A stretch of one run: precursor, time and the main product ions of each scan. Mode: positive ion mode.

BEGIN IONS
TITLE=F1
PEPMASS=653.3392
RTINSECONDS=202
653.3357 100
234.1241 8
70.0632 6
622.0258 5
215.1412 5
465.2303 5
247.1281 4
444.1981 4
507.2001 4
262.1181 4
449.1831 4
86.0946 4
650.1750 4
END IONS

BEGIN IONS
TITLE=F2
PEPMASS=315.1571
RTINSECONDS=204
315.1542 100
293.1423 60
233.0690 28
277.0972 28
271.1276 25
251.0802 19
196.0860 19
174.0752 16
207.0572 13
120.0823 13
189.0432 12
227.1079 10
154.0861 9
205.0932 9
183.0732 9
163.0294 8
140.9912 8
213.1121 8
181.0312 7
230.0304 7
161.0672 7
145.0165 7
215.0611 6
END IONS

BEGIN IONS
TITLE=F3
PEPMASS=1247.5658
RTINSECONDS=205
1247.5599 100
986.4525 10
987.4516 4
END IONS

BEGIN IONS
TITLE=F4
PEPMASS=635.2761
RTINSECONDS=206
504.7128 100
234.1228 80
505.2128 73
262.1162 40
284.0937 24
263.1195 20
303.1705 19
245.1120 18
505.7185 18
447.1919 17
120.0808 17
302.1224 16
391.1861 15
632.2476 15
632.3282 15
456.1851 15
389.1372 15
455.2476 15
243.1377 14
137.0777 14
599.2164 14
END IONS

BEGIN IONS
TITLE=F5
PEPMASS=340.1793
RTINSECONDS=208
340.1779 100
337.6684 25
338.1708 13
234.0868 7
185.1275 6
303.1095 5
194.0941 5
337.1669 5
164.0672 5
191.1018 4
END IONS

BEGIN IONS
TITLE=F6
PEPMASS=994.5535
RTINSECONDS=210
768.3782 100
994.5450 44
769.3816 40
770.3846 9
671.3259 4
END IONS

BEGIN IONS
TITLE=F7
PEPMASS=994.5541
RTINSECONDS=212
768.3777 100
994.5497 38
769.3818 31
770.3804 8
672.3311 3
671.3288 3
END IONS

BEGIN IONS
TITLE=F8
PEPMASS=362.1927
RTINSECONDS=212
362.1905 100
89.0589 8
359.6833 5
110.0691 3
297.1370 3
133.0838 3
360.1827 2
317.1713 2
END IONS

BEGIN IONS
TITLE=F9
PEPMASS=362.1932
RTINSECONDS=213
362.1904 100
359.6866 9
89.0596 4
187.1445 3
304.0888 3
133.0830 3
196.0846 3
166.0831 2
359.7326 2
274.8870 2
221.1178 2
233.0697 2
END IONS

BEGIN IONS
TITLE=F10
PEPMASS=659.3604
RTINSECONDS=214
229.1542 100
659.3563 33
493.2916 16
333.1440 16
246.1070 14
175.0714 14
494.2915 12
493.7886 11
228.0940 10
376.2176 10
247.1120 8
657.3688 8
305.1431 8
70.0640 8
593.8114 6
494.7927 6
334.1487 6
563.8121 6
147.0764 5
315.1273 5
199.1067 5
303.1665 5
288.1236 5
650.3514 5
230.1561 4
545.2723 4
610.3526 4
618.2621 4
END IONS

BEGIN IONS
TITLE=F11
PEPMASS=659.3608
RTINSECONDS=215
229.1546 100
493.2888 30
659.3633 25
493.7900 20
246.1099 17
333.1416 14
376.2230 14
429.2689 13
228.0995 11
657.3594 8
70.0645 8
217.1358 7
230.1526 6
305.1424 6
120.0775 6
430.1994 6
472.2889 6
536.7974 6
618.2841 6
537.3083 5
533.2495 5
594.2992 5
315.1253 5
200.0971 5
650.3475 5
306.1499 5
171.1128 5
593.8065 5
END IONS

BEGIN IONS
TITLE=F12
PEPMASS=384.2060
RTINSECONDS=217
384.2030 100
260.1255 17
259.1302 8
382.1929 7
120.0777 6
86.0970 5
261.1283 5
381.1968 4
338.1828 4
89.0586 3
215.1320 3
359.6750 2
381.6988 2
144.0756 2
159.0948 2
180.0993 2
189.0921 2
72.0788 2
160.9217 2
177.1080 2
290.8982 2
308.0914 2
END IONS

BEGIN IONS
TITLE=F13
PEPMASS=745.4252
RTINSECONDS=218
745.4193 100
644.0071 2
622.0187 2
70.0651 1
447.1076 1
133.0837 1
278.8953 1
180.0999 1
110.0579 1
END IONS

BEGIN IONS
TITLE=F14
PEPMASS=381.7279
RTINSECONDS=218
260.1296 100
120.0787 83
133.0834 72
210.0917 69
359.1823 66
218.0958 57
84.0785 51
347.1389 44
277.0945 42
259.1361 42
END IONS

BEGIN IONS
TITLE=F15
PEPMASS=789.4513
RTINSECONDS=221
789.4471 100
215.1389 3
303.1635 2
229.1193 1
787.4165 1
END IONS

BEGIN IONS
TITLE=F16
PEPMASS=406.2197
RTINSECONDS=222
406.2157 100
279.1324 14
341.1061 8
70.0646 7
206.1174 7
280.1219 7
403.7094 7
120.0769 7
404.2199 7
89.0562 6
215.0996 6
185.0841 6
353.1034 6
175.0884 6
364.1884 6
306.1574 6
403.1961 5
END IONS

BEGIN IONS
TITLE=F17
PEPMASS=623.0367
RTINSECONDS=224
623.0324 100
540.0060 83
477.9883 30
558.0168 26
475.9931 16
455.9848 14
393.9717 13
413.9758 12
415.9737 9
541.0076 9
331.9518 7
289.9411 5
351.9638 5
353.9537 5
457.9812 4
395.9630 4
478.9955 4
559.0210 3
END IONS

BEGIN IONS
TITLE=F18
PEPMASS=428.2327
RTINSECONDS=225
428.2299 100
425.2253 6
166.0879 4
159.0892 3
245.1881 3
425.7308 3
185.1323 3
380.1158 3
86.0948 3
144.0739 2
279.1661 2
210.0594 2
79.0544 2
422.2097 2
END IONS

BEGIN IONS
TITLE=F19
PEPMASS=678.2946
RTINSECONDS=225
302.1492 100
303.1534 22
70.0644 20
205.0956 13
678.2878 10
188.0703 7
159.0908 5
663.8061 4
240.1323 4
304.1569 4
389.1812 4
284.1366 4
130.0640 3
84.0799 3
129.0994 3
671.9562 3
405.1304 3
590.2619 2
206.0979 2
577.9152 2
663.2917 2
185.0930 2
203.0634 2
END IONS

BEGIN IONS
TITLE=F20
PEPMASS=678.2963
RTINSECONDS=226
302.1493 100
70.0643 21
303.1528 18
205.0970 10
159.0914 8
188.0695 6
678.2946 6
84.0805 4
389.1824 4
129.1011 4
284.1369 4
256.1462 3
130.0637 3
120.0797 3
663.8101 3
590.2733 3
590.7736 3
672.2870 3
304.1549 2
71.0674 2
664.7959 2
664.3058 2
END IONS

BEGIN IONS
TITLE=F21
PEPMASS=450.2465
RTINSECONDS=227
450.2415 100
290.1308 8
86.0964 6
159.0897 4
177.1113 4
447.2298 4
291.1446 4
133.0845 3
447.2712 3
388.1892 3
437.9380 3
156.0761 2
363.1861 2
148.1186 2
180.1003 2
444.6830 2
447.3274 2
END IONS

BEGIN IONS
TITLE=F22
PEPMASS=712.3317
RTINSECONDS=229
671.8313 100
672.3315 70
692.3370 57
482.2028 46
712.3287 43
201.1205 38
396.2075 38
382.2086 34
401.1672 33
626.3288 32
290.1348 31
672.8391 31
514.2491 24
595.2825 24
229.1204 23
72.0792 23
486.2600 23
325.1853 21
213.1025 19
365.1769 18
312.1662 17
558.7895 17
693.3323 16
402.1705 15
120.0776 14
326.1849 13
212.1076 13
694.3393 13
END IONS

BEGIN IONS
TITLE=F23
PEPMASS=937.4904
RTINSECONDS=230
937.4832 100
820.4010 33
722.3368 11
593.2689 11
721.3308 9
430.2396 8
821.4069 8
244.1301 6
516.1996 6
823.4153 6
551.2286 6
704.3387 6
219.0793 5
824.4001 5
345.2120 5
432.2346 5
476.2314 5
END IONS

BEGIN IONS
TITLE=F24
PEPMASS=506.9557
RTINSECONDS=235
302.1477 100
496.2665 35
110.0695 32
482.2692 24
86.0956 24
496.7695 19
159.0912 17
482.7712 16
205.1002 14
367.6963 13
188.0674 11
145.0603 10
201.1249 9
342.9179 7
369.1168 6
211.1504 6
429.7443 6
354.7015 6
141.0986 6
410.2447 6
177.1174 6
303.1469 6
180.1002 6
354.1741 6
387.2043 6
387.1725 5
223.1525 5
369.2307 5
END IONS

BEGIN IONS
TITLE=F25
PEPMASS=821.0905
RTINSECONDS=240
671.8313 100
672.3311 48
672.8342 27
453.7231 27
809.3824 27
459.2451 25
721.8783 23
213.0986 19
454.2168 19
626.3243 18
510.2598 17
559.7970 16
814.3928 14
325.1862 14
722.3758 13
673.3370 13
560.2936 13
382.2062 11
721.3631 11
810.3847 11
510.7602 11
70.0634 10
566.2817 10
550.7881 10
212.1071 9
312.1624 8
529.2654 8
214.1033 8
END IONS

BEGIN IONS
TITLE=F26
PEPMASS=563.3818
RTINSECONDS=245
560.3941 100
561.3978 50
563.3878 26
230.1538 4
406.3901 3
243.1402 3
180.0989 3
313.0300 3
371.1138 3
END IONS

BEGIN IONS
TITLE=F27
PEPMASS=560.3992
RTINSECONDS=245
560.3926 100
517.2174 3
195.1107 3
377.0994 3
120.0806 3
456.3632 3
END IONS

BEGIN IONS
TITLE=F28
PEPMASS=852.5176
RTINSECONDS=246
852.5117 100
END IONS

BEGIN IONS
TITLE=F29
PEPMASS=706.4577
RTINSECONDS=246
706.4536 100
END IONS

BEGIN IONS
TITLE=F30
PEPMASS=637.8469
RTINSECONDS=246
229.1545 100
345.1467 30
583.3002 21
355.1589 19
470.2351 17
230.1562 16
584.3131 10
132.1012 10
635.2798 10
463.2012 9
358.1996 9
634.2907 9
545.3151 8
226.1227 8
515.2252 7
289.1652 7
70.0633 7
333.1559 7
373.1827 6
519.3173 6
517.3161 6
466.2492 6
346.1372 6
185.1700 6
471.2333 6
438.2759 5
443.2654 5
546.3137 5
END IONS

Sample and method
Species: Homo sapiens
Instrument: maXis
Preparation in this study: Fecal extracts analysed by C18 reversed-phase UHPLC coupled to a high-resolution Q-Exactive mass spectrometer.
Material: feces
Clinical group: Crohn's disease
Project: IBD Severity Part 2 Human Samples
